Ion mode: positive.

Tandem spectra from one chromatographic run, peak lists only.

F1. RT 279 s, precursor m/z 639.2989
[133.086,10] / [205.155,10] / [213.114,8] / [221.139,9] / [251.129,11] / [319.225,17] / [333.678,8] / [437.212,17] /
[623.300,9] / [636.290,11] / [636.373,17] / [637.318,20] / [637.365,24] / [639.298,100]

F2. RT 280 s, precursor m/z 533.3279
[133.084,56] / [177.128,36] / [184.073,39] / [189.111,55] / [245.138,69] / [309.166,45] / [355.215,36] / [359.243,78] /
[373.226,83] / [497.312,32] / [515.325,100] / [531.245,45] / [531.293,90] / [531.364,43]

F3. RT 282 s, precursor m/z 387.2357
[93.069,12] / [139.081,5] / [159.123,6] / [181.127,5] / [191.129,5] / [195.103,5] / [214.162,5] / [283.186,6] /
[298.247,5] / [307.193,5] / [372.364,7] / [385.233,10] / [385.271,11] / [387.236,100]

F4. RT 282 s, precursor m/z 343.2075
[125.098,13] / [129.972,10] / [155.106,12] / [202.076,11] / [216.091,11] / [223.125,11] / [247.122,18] / [323.293,15] /
[325.224,15] / [328.182,47] / [329.200,16] / [341.270,11] / [341.316,46] / [343.209,100]

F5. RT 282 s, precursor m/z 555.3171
[89.059,10] / [133.100,14] / [135.081,11] / [157.122,8] / [171.103,13] / [189.113,10] / [319.112,8] / [367.210,12] /
[519.334,9] / [552.330,10] / [553.068,8] / [553.298,17] / [553.333,13] / [555.315,100]

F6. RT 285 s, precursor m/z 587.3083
[89.059,36] / [125.095,37] / [171.102,29] / [189.110,27] / [213.116,30] / [227.127,41] / [383.218,24] / [399.203,71] /
[401.215,28] / [413.216,64] / [569.295,100] / [570.297,34] / [585.296,26] / [585.344,55]

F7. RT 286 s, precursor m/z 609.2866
[89.058,13] / [115.069,6] / [133.085,9] / [191.129,7] / [245.137,6] / [438.216,7] / [589.361,6] / [591.363,9] /
[606.306,6] / [606.342,8] / [606.416,11] / [607.275,6] / [607.327,19] / [609.289,100]

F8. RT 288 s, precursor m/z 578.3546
[173.116,33] / [177.114,41] / [213.113,36] / [227.129,80] / [373.221,73] / [387.203,37] / [387.233,33] / [401.222,42] /
[415.240,38] / [525.303,31] / [526.314,32] / [543.311,86] / [575.323,100] / [576.326,43]

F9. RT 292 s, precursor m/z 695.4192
[105.070,6] / [174.099,9] / [184.075,25] / [207.101,10] / [231.103,8] / [245.145,10] / [336.113,8] / [498.243,8] /
[509.238,7] / [692.411,23] / [693.344,22] / [693.370,20] / [693.420,15] / [695.416,100]

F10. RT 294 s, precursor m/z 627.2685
[89.059,24] / [133.084,16] / [209.076,17] / [213.111,15] / [227.128,55] / [245.068,20] / [263.083,16] / [439.174,15] /
[457.172,21] / [611.354,16] / [624.031,100] / [624.305,77] / [625.312,44] / [627.265,81]

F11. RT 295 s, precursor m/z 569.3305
[125.099,5] / [133.087,5] / [151.082,5] / [177.109,6] / [183.098,5] / [211.092,5] / [227.126,6] / [399.242,5] /
[409.223,11] / [535.288,4] / [566.382,6] / [567.319,10] / [567.351,9] / [569.328,100]

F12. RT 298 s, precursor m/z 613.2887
[89.059,12] / [99.043,17] / [133.085,16] / [227.128,16] / [263.080,11] / [373.221,13] / [425.186,17] / [427.231,10] /
[537.259,11] / [597.334,13] / [610.332,24] / [611.302,94] / [611.339,61] / [613.292,100]

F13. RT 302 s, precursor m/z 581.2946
[125.100,7] / [133.090,8] / [151.080,7] / [177.115,7] / [273.107,7] / [361.192,7] / [393.183,11] / [398.320,9] /
[451.690,7] / [563.326,8] / [578.346,24] / [579.316,33] / [579.347,31] / [581.295,100]

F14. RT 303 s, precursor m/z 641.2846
[89.058,9] / [133.087,12] / [177.114,9] / [209.045,7] / [213.110,9] / [227.060,20] / [227.125,41] / [245.068,19] /
[263.081,20] / [453.183,35] / [455.219,10] / [471.184,23] / [639.347,26] / [641.287,100]

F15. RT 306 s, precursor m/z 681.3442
[89.059,21] / [115.074,7] / [133.084,10] / [173.119,8] / [177.114,12] / [184.072,7] / [189.113,6] / [221.142,6] /
[678.310,10] / [678.401,6] / [678.431,8] / [679.333,21] / [679.457,51] / [681.345,100]

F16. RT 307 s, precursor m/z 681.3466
[89.059,18] / [133.087,11] / [168.107,7] / [173.112,8] / [184.077,8] / [213.109,7] / [227.130,13] / [437.212,12] /
[493.234,9] / [678.440,6] / [679.330,17] / [679.373,23] / [679.458,86] / [681.348,100]

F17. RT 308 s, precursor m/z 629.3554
[89.061,35] / [101.055,16] / [227.060,17] / [227.126,42] / [281.179,15] / [299.149,19] / [367.224,15] / [387.237,20] /
[427.232,18] / [470.241,16] / [611.341,39] / [625.365,16] / [626.328,100] / [627.341,37]

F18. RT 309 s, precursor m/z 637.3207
[89.058,29] / [133.083,33] / [177.111,18] / [227.125,15] / [263.083,16] / [397.218,13] / [400.263,11] / [459.269,11] /
[634.364,21] / [634.403,12] / [635.301,35] / [635.393,32] / [635.434,34] / [637.319,100]

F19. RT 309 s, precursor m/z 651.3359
[89.059,26] / [101.056,11] / [133.088,17] / [184.075,12] / [232.131,13] / [279.186,11] / [337.239,14] / [349.193,19] /
[409.217,18] / [648.306,12] / [648.389,24] / [649.282,16] / [649.360,81] / [651.338,100]

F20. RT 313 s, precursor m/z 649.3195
[133.085,12] / [175.117,4] / [177.119,7] / [206.132,5] / [221.135,8] / [249.111,6] / [335.219,4] / [337.113,4] /
[423.205,7] / [461.214,6] / [629.356,4] / [646.413,10] / [647.384,19] / [649.322,100]

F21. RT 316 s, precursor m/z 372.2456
[93.068,8] / [195.115,2] / [217.104,2] / [242.135,2] / [251.159,4] / [268.263,8] / [297.987,3] / [340.188,4] /
[341.187,3] / [356.215,16] / [357.213,5] / [360.181,4] / [370.267,2] / [372.243,100]

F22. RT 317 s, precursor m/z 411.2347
[89.056,5] / [93.067,8] / [113.074,6] / [133.103,7] / [157.101,8] / [211.094,15] / [225.114,5] / [312.077,5] /
[369.185,7] / [379.272,5] / [409.222,7] / [409.264,7] / [409.311,14] / [411.238,100]

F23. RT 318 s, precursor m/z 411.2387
[81.070,10] / [109.105,9] / [156.113,10] / [178.117,11] / [182.094,9] / [200.147,12] / [201.124,13] / [211.099,17] /
[235.131,11] / [347.288,10] / [366.678,11] / [409.219,18] / [409.283,10] / [411.234,100]

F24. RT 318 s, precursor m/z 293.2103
[95.052,11] / [99.042,8] / [149.134,7] / [165.131,7] / [191.143,7] / [201.079,7] / [215.154,8] / [223.145,7] /
[225.112,7] / [235.138,8] / [246.144,6] / [277.218,10] / [291.127,7] / [293.209,100]

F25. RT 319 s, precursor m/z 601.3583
[89.059,75] / [109.097,45] / [125.096,52] / [133.092,66] / [165.126,58] / [184.118,40] / [227.132,76] / [395.241,48] /
[426.329,47] / [441.247,43] / [581.337,40] / [598.285,54] / [599.374,92] / [601.360,100]

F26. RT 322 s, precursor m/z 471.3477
[95.088,12] / [275.167,22] / [387.150,20] / [405.120,12] / [405.164,46] / [423.179,18] / [428.174,31] / [435.320,13] /
[453.298,14] / [453.339,65] / [454.335,17] / [469.312,15] / [469.381,20] / [471.342,100]

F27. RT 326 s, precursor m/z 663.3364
[89.059,3] / [103.073,3] / [125.097,3] / [133.084,8] / [184.073,5] / [189.110,4] / [191.124,3] / [249.111,6] /
[437.220,4] / [475.232,8] / [643.383,4] / [660.380,5] / [661.384,8] / [663.334,100]

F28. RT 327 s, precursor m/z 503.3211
[125.059,4] / [139.074,5] / [217.108,5] / [265.173,5] / [315.225,4] / [350.320,27] / [351.323,6] / [441.334,9] /
[453.342,6] / [500.307,5] / [501.248,7] / [501.284,12] / [501.337,25] / [503.318,100]

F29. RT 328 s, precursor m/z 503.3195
[105.069,6] / [109.065,7] / [147.116,9] / [199.170,15] / [221.115,6] / [225.099,13] / [350.318,38] / [351.321,7] /
[453.338,6] / [466.335,5] / [500.280,7] / [501.270,16] / [501.341,18] / [503.316,100]

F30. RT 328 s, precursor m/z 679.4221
[83.083,7] / [134.087,6] / [149.098,7] / [184.072,15] / [227.130,6] / [264.177,6] / [291.194,6] / [383.203,6] /
[457.238,6] / [676.408,10] / [677.338,17] / [677.393,11] / [677.444,13] / [679.424,100]

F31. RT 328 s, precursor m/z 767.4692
[133.085,5] / [173.122,3] / [184.069,4] / [196.123,3] / [199.173,6] / [211.094,3] / [235.180,3] / [329.199,3] /
[353.230,3] / [763.422,5] / [764.394,5] / [765.390,12] / [765.446,22] / [767.475,100]

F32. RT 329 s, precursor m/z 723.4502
[87.044,7] / [125.097,6] / [133.085,6] / [177.089,5] / [184.073,6] / [191.145,6] / [199.169,6] / [227.126,8] /
[415.233,5] / [535.321,5] / [669.408,5] / [721.419,12] / [721.475,8] / [723.449,100]

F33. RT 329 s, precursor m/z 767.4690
[89.058,5] / [117.101,5] / [137.096,5] / [147.118,6] / [173.125,7] / [199.168,10] / [200.167,5] / [227.127,9] /
[349.170,6] / [763.489,11] / [764.450,9] / [764.528,5] / [765.441,26] / [767.473,100]

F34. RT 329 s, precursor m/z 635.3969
[89.061,9] / [140.094,11] / [153.091,8] / [173.123,6] / [177.115,17] / [199.172,8] / [231.129,8] / [319.227,9] /
[369.165,8] / [397.222,7] / [632.365,11] / [633.351,24] / [633.407,22] / [635.394,100]

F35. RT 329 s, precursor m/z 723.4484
[81.073,8] / [127.078,7] / [153.092,12] / [184.072,11] / [255.130,7] / [327.197,8] / [397.212,7] / [439.302,9] /
[708.370,7] / [720.399,10] / [721.367,14] / [721.412,11] / [721.468,22] / [723.446,100]

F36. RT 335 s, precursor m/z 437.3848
[139.082,4] / [140.087,5] / [157.097,28] / [158.105,5] / [273.081,4] / [315.124,4] / [339.214,4] / [423.333,5] /
[431.174,5] / [435.197,4] / [435.240,7] / [435.302,4] / [435.365,12] / [437.384,100]

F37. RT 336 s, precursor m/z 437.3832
[137.095,6] / [157.099,25] / [158.107,6] / [189.130,4] / [200.138,4] / [221.117,4] / [229.120,4] / [338.231,4] /
[419.293,5] / [419.327,4] / [435.274,10] / [435.315,9] / [435.375,6] / [437.385,100]

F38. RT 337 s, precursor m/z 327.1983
[81.071,17] / [83.046,9] / [83.085,9] / [91.055,11] / [119.088,20] / [180.059,10] / [251.206,9] / [253.214,9] /
[269.223,10] / [291.237,11] / [293.250,14] / [312.154,9] / [325.267,10] / [327.201,100]

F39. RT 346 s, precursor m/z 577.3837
[102.065,4] / [143.110,5] / [155.106,4] / [207.127,5] / [246.132,6] / [277.176,5] / [279.126,5] / [349.186,6] /
[351.212,6] / [515.306,5] / [575.308,9] / [575.364,10] / [575.440,6] / [577.391,100]

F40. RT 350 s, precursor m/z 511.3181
[89.058,24] / [133.086,13] / [179.144,9] / [221.141,22] / [276.165,11] / [320.186,9] / [351.222,10] / [385.185,11] /
[417.738,15] / [435.195,15] / [456.380,12] / [508.309,23] / [509.319,19] / [511.319,100]

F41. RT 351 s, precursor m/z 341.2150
[97.100,9] / [124.990,5] / [129.064,10] / [183.044,5] / [185.028,5] / [282.280,100] / [283.280,10] / [286.215,5] /
[297.252,5] / [326.306,10] / [327.303,6] / [339.266,6] / [339.302,57] / [341.214,35]

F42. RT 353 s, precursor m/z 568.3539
[89.058,17] / [102.068,6] / [133.085,9] / [177.110,22] / [245.227,7] / [293.212,7] / [307.262,53] / [417.230,7] /
[548.359,8] / [565.298,16] / [565.350,15] / [565.854,12] / [566.295,11] / [568.352,100]

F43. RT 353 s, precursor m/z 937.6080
[89.060,2] / [307.262,3] / [308.268,2] / [325.323,3] / [639.360,2] / [823.509,4] / [933.488,1] / [933.571,2] /
[933.658,6] / [934.528,1] / [934.598,2] / [934.650,4] / [935.555,1] / [937.609,100]

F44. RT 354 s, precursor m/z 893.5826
[307.263,2] / [308.265,2] / [325.324,2] / [326.326,1] / [595.337,1] / [597.340,1] / [724.427,1] / [779.475,2] /
[795.536,1] / [889.623,3] / [890.628,2] / [891.540,2] / [891.629,1] / [893.582,100]

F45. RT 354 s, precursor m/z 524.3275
[89.059,14] / [97.098,5] / [133.086,21] / [177.110,8] / [221.139,4] / [225.108,5] / [233.067,4] / [275.198,4] /
[307.262,46] / [308.261,8] / [371.233,4] / [521.315,12] / [522.295,4] / [524.323,100]

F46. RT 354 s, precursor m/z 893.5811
[134.084,1] / [307.266,3] / [308.268,1] / [325.321,1] / [779.469,1] / [780.479,1] / [854.596,1] / [889.495,1] /
[889.630,5] / [890.557,1] / [890.627,3] / [891.507,1] / [891.648,1] / [893.582,100]

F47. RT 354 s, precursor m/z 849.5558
[184.076,1] / [307.264,2] / [308.266,2] / [325.328,1] / [326.326,1] / [551.312,1] / [735.455,3] / [751.519,1] /
[845.529,1] / [845.610,3] / [846.595,2] / [847.525,1] / [848.017,1] / [849.554,100]

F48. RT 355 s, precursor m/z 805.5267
[133.087,2] / [307.264,4] / [325.321,2] / [385.182,1] / [507.277,2] / [508.322,1] / [691.424,1] / [692.431,2] /
[801.576,2] / [802.582,2] / [803.418,1] / [803.470,2] / [803.518,3] / [805.528,100]

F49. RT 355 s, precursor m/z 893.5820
[133.084,1] / [307.266,3] / [308.267,3] / [325.323,2] / [326.327,1] / [413.192,1] / [595.332,1] / [779.481,3] /
[889.558,1] / [889.633,4] / [890.627,3] / [891.527,1] / [891.623,1] / [893.581,100]

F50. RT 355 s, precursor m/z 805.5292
[133.084,1] / [307.260,2] / [308.268,2] / [325.320,1] / [433.194,1] / [507.278,1] / [691.424,2] / [692.428,1] /
[739.374,1] / [801.576,4] / [802.499,1] / [802.582,2] / [803.451,2] / [805.528,100]

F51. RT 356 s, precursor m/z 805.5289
[89.061,1] / [307.259,3] / [308.267,2] / [325.332,2] / [433.194,1] / [507.273,1] / [622.386,1] / [691.424,2] /
[801.487,1] / [801.558,2] / [802.495,1] / [802.583,2] / [803.578,1] / [805.528,100]

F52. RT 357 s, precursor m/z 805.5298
[177.112,1] / [307.263,2] / [308.265,2] / [325.318,2] / [415.184,2] / [507.285,2] / [801.484,2] / [801.579,3] /
[802.506,1] / [802.577,3] / [803.466,2] / [803.526,1] / [803.570,2] / [805.529,100]

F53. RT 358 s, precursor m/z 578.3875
[85.100,32] / [89.058,44] / [97.100,22] / [124.080,26] / [133.085,81] / [177.113,100] / [199.125,44] / [210.114,22] /
[221.142,60] / [265.167,32] / [567.367,38] / [575.352,67] / [575.860,73] / [576.391,63]

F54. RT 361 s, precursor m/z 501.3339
[85.100,34] / [89.059,75] / [102.068,29] / [113.132,26] / [133.085,100] / [177.111,38] / [210.115,29] / [227.198,36] /
[415.184,60] / [433.194,72] / [451.201,50] / [498.303,42] / [498.404,32] / [501.334,42]

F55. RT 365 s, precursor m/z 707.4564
[89.059,1] / [133.086,1] / [177.114,1] / [184.072,1] / [221.145,1] / [227.200,1] / [507.275,1] / [531.328,1] /
[699.455,1] / [703.495,1] / [704.506,1] / [705.426,1] / [705.475,2] / [707.456,100]

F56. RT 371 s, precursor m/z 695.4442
[89.059,8] / [99.115,2] / [113.132,3] / [133.085,7] / [155.097,2] / [177.114,7] / [221.138,2] / [662.431,3] /
[684.446,5] / [684.954,3] / [692.427,6] / [692.959,24] / [693.470,46] / [695.438,100]

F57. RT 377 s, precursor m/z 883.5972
[89.058,1] / [133.085,1] / [177.111,1] / [879.647,3] / [880.640,1] / [881.584,4] / [883.597,100]

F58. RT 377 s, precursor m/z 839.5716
[133.085,1] / [835.616,3] / [836.620,2] / [837.497,1] / [837.555,5] / [839.570,100]

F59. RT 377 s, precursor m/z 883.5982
[133.086,1] / [879.636,1] / [880.656,2] / [881.589,2] / [883.595,100]

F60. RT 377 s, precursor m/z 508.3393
[85.100,18] / [89.059,39] / [113.132,10] / [133.085,60] / [144.077,13] / [166.088,21] / [177.113,41] / [188.101,16] /
[210.118,22] / [221.138,22] / [232.129,23] / [327.201,11] / [417.239,15] / [508.332,100]

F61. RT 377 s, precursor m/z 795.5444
[89.057,1] / [133.084,1] / [271.264,1] / [791.559,2] / [791.590,1] / [792.607,1] / [793.444,1] / [793.533,5] /
[795.544,100]

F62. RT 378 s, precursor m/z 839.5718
[835.618,2] / [836.621,2] / [837.556,4] / [839.571,100]

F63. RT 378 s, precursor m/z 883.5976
[133.085,1] / [879.650,3] / [880.652,2] / [881.585,2] / [883.596,100]

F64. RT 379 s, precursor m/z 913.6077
[133.083,1] / [909.659,5] / [910.657,2] / [911.668,1] / [913.608,100]

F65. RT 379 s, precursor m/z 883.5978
[89.059,1] / [133.086,1] / [879.648,2] / [880.658,2] / [881.587,1] / [883.597,100]

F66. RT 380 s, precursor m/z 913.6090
[849.595,1] / [909.657,3] / [910.658,1] / [913.608,100]

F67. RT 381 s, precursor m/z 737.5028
[734.553,1] / [737.503,100]

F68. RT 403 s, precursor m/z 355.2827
[309.327,3] / [353.353,66] / [355.282,100]

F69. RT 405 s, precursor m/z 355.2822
[309.324,2] / [353.353,41] / [355.282,100]

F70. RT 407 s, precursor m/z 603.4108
[87.043,1] / [133.095,1] / [177.118,1] / [257.222,1] / [270.317,2] / [303.227,1] / [375.194,2] / [586.345,1] /
[600.354,1] / [600.433,2] / [600.463,2] / [601.383,2] / [601.423,2] / [603.408,100]

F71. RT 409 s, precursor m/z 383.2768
[99.041,2] / [113.072,2] / [126.056,2] / [127.082,2] / [129.065,3] / [130.099,2] / [143.084,3] / [144.112,2] /
[153.131,2] / [163.110,2] / [293.295,2] / [306.277,2] / [381.312,3] / [383.276,100]

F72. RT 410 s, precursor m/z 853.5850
[173.122,1] / [184.069,1] / [231.142,1] / [366.198,1] / [519.328,1] / [695.414,1] / [814.525,1] / [849.541,1] /
[849.631,3] / [850.530,2] / [850.634,2] / [851.457,1] / [851.566,2] / [853.587,100]

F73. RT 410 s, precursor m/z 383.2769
[97.062,2] / [113.132,2] / [126.055,1] / [127.098,1] / [130.094,2] / [144.085,2] / [221.133,1] / [310.330,1] /
[342.221,2] / [367.288,1] / [381.225,1] / [381.319,2] / [381.352,3] / [383.276,100]

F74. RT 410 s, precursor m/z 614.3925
[89.059,7] / [117.087,4] / [133.087,5] / [177.112,8] / [188.103,4] / [221.140,4] / [415.242,3] / [469.327,3] /
[595.422,4] / [611.418,6] / [611.465,6] / [611.906,8] / [612.406,12] / [614.394,100]

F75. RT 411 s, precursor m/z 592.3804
[89.060,4] / [133.084,3] / [155.102,3] / [177.111,3] / [199.128,3] / [243.155,4] / [411.360,3] / [581.398,2] /
[581.898,2] / [589.428,71] / [589.899,9] / [590.427,33] / [592.380,100]

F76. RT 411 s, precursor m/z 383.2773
[126.042,3] / [127.095,2] / [130.099,2] / [137.059,2] / [163.013,2] / [173.125,2] / [187.109,2] / [193.160,2] /
[261.044,2] / [277.109,2] / [281.236,3] / [381.348,2] / [381.385,3] / [383.276,100]

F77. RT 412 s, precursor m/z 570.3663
[133.085,5] / [177.111,4] / [199.128,2] / [243.152,2] / [301.271,2] / [308.224,2] / [371.237,2] / [553.432,3] /
[559.370,3] / [567.359,4] / [567.450,2] / [567.887,7] / [568.383,4] / [570.365,100]

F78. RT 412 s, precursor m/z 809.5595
[139.078,1] / [184.083,1] / [227.132,1] / [355.280,1] / [371.240,1] / [445.299,1] / [733.486,1] / [805.496,1] /
[805.533,1] / [805.620,2] / [806.532,1] / [806.615,1] / [807.536,2] / [809.561,100]

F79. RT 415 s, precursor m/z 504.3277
[89.059,8] / [133.087,7] / [166.091,4] / [177.112,5] / [210.116,3] / [221.140,2] / [232.129,3] / [493.336,3] /
[493.834,3] / [501.374,11] / [501.847,2] / [502.350,6] / [502.380,8] / [504.327,100]

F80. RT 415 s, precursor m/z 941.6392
[89.058,1] / [937.682,3] / [938.694,2] / [939.635,1] / [939.704,1] / [941.638,100]

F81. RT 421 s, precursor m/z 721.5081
[718.558,1] / [721.508,100]

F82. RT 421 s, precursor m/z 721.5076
[718.562,1] / [721.508,100]

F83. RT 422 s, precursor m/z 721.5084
[718.554,1] / [721.508,100]

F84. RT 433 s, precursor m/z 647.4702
[89.058,2] / [117.088,1] / [144.078,1] / [166.088,1] / [177.111,2] / [210.117,1] / [232.131,1] / [278.220,1] /
[339.900,1] / [639.402,1] / [645.083,5] / [645.416,5] / [645.759,2] / [647.470,100]

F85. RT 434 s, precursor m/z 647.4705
[89.060,2] / [133.089,1] / [146.099,1] / [177.110,3] / [235.792,1] / [300.231,1] / [342.362,1] / [368.330,1] /
[603.040,1] / [639.414,1] / [645.087,3] / [645.416,5] / [645.746,1] / [647.471,100]

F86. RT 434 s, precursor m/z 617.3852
[89.060,8] / [133.085,10] / [188.104,7] / [287.950,9] / [289.945,10] / [331.952,10] / [393.971,10] / [475.997,10] /
[477.989,12] / [540.004,29] / [558.016,12] / [615.379,7] / [615.729,9] / [617.381,100]

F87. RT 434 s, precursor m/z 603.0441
[89.059,9] / [133.086,10] / [166.091,8] / [177.112,4] / [188.106,6] / [221.137,3] / [232.128,6] / [333.188,4] /
[595.396,4] / [595.716,5] / [600.701,3] / [601.057,20] / [601.391,8] / [603.042,100]

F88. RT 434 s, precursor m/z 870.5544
[89.058,3] / [133.085,4] / [177.112,2] / [197.081,1] / [265.166,2] / [283.261,10] / [284.267,2] / [309.192,1] /
[446.331,2] / [860.075,2] / [867.609,8] / [868.070,15] / [868.574,19] / [870.550,100]

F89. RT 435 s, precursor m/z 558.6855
[85.101,4] / [89.059,13] / [124.078,4] / [133.084,10] / [144.078,6] / [155.097,4] / [166.091,8] / [177.111,11] /
[188.103,4] / [210.116,4] / [556.393,5] / [556.673,6] / [557.010,6] / [558.680,100]

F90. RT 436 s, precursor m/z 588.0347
[89.058,9] / [133.083,6] / [177.111,12] / [210.118,4] / [265.145,4] / [580.703,7] / [584.379,5] / [584.884,6] /
[585.382,10] / [585.433,5] / [586.029,5] / [586.375,8] / [586.424,4] / [588.030,100]

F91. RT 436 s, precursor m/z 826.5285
[89.060,4] / [133.085,3] / [177.112,3] / [243.150,1] / [265.168,1] / [283.263,4] / [793.523,1] / [815.537,2] /
[816.038,2] / [823.529,4] / [823.574,4] / [824.049,25] / [824.553,25] / [826.527,100]
